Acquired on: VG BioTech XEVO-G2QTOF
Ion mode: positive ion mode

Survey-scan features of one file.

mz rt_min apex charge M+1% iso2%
153.128 2.09 1.7e2 - - -
371.153 2.09 1.4e2 - - -
637.209 2.10 4.1e2 - - -
292.198 2.10 2.2e2 - - -
633.206 2.10 1.6e2 - - -
308.103 2.10 1.2e2 - - -
309.200 2.11 4.6e2 - - -
413.185 2.11 2.8e2 - - -
169.973 2.11 2.0e2 - - -
333.158 2.11 1.8e2 - - -
606.228 2.11 1.6e2 - - -
283.125 2.11 1.5e2 - - -
266.134 2.11 1.4e2 - - -
633.234 2.11 3.6e2 - - -
341.141 2.11 3.4e2 - - -
336.659 2.11 2.1e2 - - -
402.154 2.11 1.3e2 - - -
606.240 2.12 1.4e2 - - -
367.156 2.12 1.2e2 - - -
164.041 2.14 1.5e2 - - -
329.146 2.17 5.0e2 1 23 -
634.231 2.17 4.4e2 - - -
424.157 2.17 2.2e2 - - -
242.983 2.17 1.3e2 - - -
336.156 2.18 5.1e2 - - -
634.240 2.18 4.9e2 1 22 -
273.129 2.18 2.6e2 - - -
440.669 2.18 2.4e2 - - -
271.632 2.18 2.2e2 - - -
138.092 2.18 1.7e2 - - -
295.144 2.18 1.6e2 - - -
130.086 2.18 1.4e2 - - -
129.055 2.18 1.4e2 - - -
439.169 2.18 1.4e2 - - -
293.603 2.19 3.4e2 - - -
240.612 2.19 3.0e2 - - -
584.204 2.19 2.9e2 - - -
304.170 2.19 2.8e2 - - -
603.230 2.19 2.7e2 - - -
347.140 2.19 2.0e2 - - -
305.971 2.19 2.0e2 - - -
440.171 2.19 1.9e2 - - -
407.204 2.19 1.6e2 - - -
304.155 2.19 1.6e2 - - -
190.049 2.19 1.5e2 - - -
441.162 2.21 3.9e2 - - -
306.177 2.21 3.1e2 - - -
249.610 2.21 2.4e2 - - -
456.183 2.21 2.4e2 - - -
316.157 2.21 2.3e2 - - -
161.045 2.21 2.3e2 - - -
279.634 2.21 1.4e2 - - -
440.157 2.21 1.2e2 - - -
272.126 2.22 2.6e2 - - -
235.627 2.22 2.5e2 - - -
113.963 2.22 2.3e2 - - -
240.609 2.22 1.9e2 - - -
371.137 2.22 1.9e2 - - -
233.105 2.22 1.4e2 - - -
248.140 2.23 1.8e2 - - -
439.154 2.23 1.6e2 - - -
226.608 2.23 1.3e2 - - -
428.173 2.23 1.3e2 - - -
633.233 2.24 4.2e2 - - -
398.177 2.24 3.8e2 - - -
433.157 2.24 2.0e2 - - -
289.142 2.24 1.8e2 - - -
399.172 2.24 1.7e2 - - -
217.040 2.24 1.5e2 - - -
258.630 2.25 3.5e2 - - -
292.203 2.25 3.3e2 - - -
278.105 2.25 2.6e2 - - -
423.200 2.25 2.5e2 - - -
292.099 2.25 2.1e2 - - -
337.162 2.25 2.0e2 - - -
89.507 2.25 1.3e2 - - -
441.180 2.26 3.2e2 - - -
255.618 2.26 2.9e2 2 41 -
424.167 2.26 1.6e2 - - -
202.952 2.27 4.0e2 - - -
169.978 2.27 2.3e2 - - -
168.096 2.27 1.5e2 - - -
241.618 2.31 5.5e2 2 30 -
301.604 2.31 4.6e2 - - -
411.154 2.31 2.7e2 - - -
130.008 2.31 2.3e2 - - -
364.187 2.31 1.9e2 - - -
383.153 2.31 1.7e2 - - -
158.007 2.31 1.7e2 - - -
499.257 2.32 5.1e2 - - -
147.076 2.32 3.0e2 - - -
257.139 2.32 2.8e2 - - -
171.995 2.32 2.4e2 - - -
440.674 2.32 2.0e2 - - -
267.139 2.32 1.7e2 - - -
602.717 2.32 1.6e2 - - -
188.036 2.34 4.4e2 - - -
257.131 2.34 3.2e2 - - -
449.175 2.34 2.9e2 - - -
497.240 2.34 2.6e2 - - -
